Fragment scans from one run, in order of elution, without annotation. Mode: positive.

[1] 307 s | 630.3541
> 20 %	133.085, 145.049, 618.864, 627.374, 627.877, 628.373
5–20 %	102.066, 124.078, 146.051, 146.092, 155.096, 177.111, 189.074, 221.142, 233.103, 568.856, 609.854, 610.362, 619.366, 619.865, 620.357, 630.351
≤ 5 %	199.126, 412.243, 569.363

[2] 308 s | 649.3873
> 20 %	145.049, 649.388
5–20 %	102.066, 124.081, 133.085, 146.094, 177.113, 233.098, 590.862, 631.866, 632.375, 640.876, 641.372
≤ 5 %	113.058, 130.061, 134.086, 146.053, 155.097, 175.098, 189.076, 199.121, 219.124, 221.137, 234.114, 258.139, 259.118, 265.163, 271.142, 277.131, 295.688, 321.151, 568.847, 569.354, 591.360, 632.869, 641.869

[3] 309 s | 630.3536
> 20 %	133.086, 145.049, 627.376, 627.876, 628.376
5–20 %	102.068, 146.092, 177.111, 221.133, 233.100, 265.164, 309.190, 568.842, 569.343, 609.858, 610.364, 618.859, 619.360, 619.868, 630.355
≤ 5 %	124.078, 131.070, 157.090, 199.119, 243.151, 301.676, 582.349, 610.871

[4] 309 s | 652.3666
> 20 %	133.086, 145.049, 649.388, 649.891, 650.390
5–20 %	124.077, 146.096, 177.112, 189.077, 221.134, 317.705, 353.214, 590.863, 632.375, 640.875, 641.380, 652.365
≤ 5 %	111.071, 146.051, 147.056, 411.749, 591.370, 631.870

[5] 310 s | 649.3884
> 20 %	133.085, 145.048, 649.387
5–20 %	99.042, 102.068, 124.078, 134.089, 155.098, 177.112, 199.124, 640.874, 641.373
≤ 5 %	130.060, 131.071, 146.054, 146.091, 189.076, 215.088, 221.139, 233.099, 243.115, 277.131, 295.688, 321.153, 323.684, 378.141, 543.821, 565.822, 590.856, 591.873, 623.299, 631.867, 632.365, 641.874

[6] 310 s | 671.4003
> 20 %	145.050, 671.400
5–20 %	101.022, 124.080, 133.085, 146.060, 146.094, 155.099, 175.089, 177.111, 233.103, 612.887, 662.876, 663.384
≤ 5 %	221.136, 653.872, 654.380, 654.886, 663.889

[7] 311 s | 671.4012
> 20 %	133.085, 145.047, 671.402
5–20 %	102.067, 124.079, 131.070, 146.055, 146.093, 155.098, 168.107, 177.112, 189.076, 199.125, 221.135, 233.102, 277.130, 662.887, 663.392
≤ 5 %	99.044, 612.865, 653.884, 654.884

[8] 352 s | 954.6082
> 20 %	488.299, 489.302
5–20 %	412.286, 413.287, 933.634, 954.607
≤ 5 %	430.294, 431.295, 467.320, 490.304

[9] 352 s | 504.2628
> 20 %	504.263
5–20 %	146.091, 440.249, 459.277, 468.252, 486.254
≤ 5 %	469.245, 487.245

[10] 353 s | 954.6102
> 20 %	488.299, 489.302
5–20 %	412.283, 413.288, 414.289, 430.292, 431.301, 467.320, 490.302, 933.639, 954.614
≤ 5 %	466.318

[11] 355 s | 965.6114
> 20 %	337.253, 412.284, 413.287, 430.294, 466.314, 965.608
5–20 %	319.245, 338.255, 431.297, 448.305, 464.283, 465.286, 467.319, 500.306
≤ 5 %	198.117, 209.130, 227.180, 414.302, 449.308, 468.321, 482.293

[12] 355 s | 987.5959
> 20 %	464.285, 486.263, 488.297, 489.301, 522.285, 987.590
5–20 %	148.004, 319.239, 412.286, 430.297, 466.322, 482.286, 487.272, 490.299, 504.278, 505.269, 507.274, 520.294, 524.296, 544.255

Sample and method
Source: Homo sapiens
MS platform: maXis
Study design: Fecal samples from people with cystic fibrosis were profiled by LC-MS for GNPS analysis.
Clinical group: cystic fibrosis
Material: feces
Data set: CF Fecal study
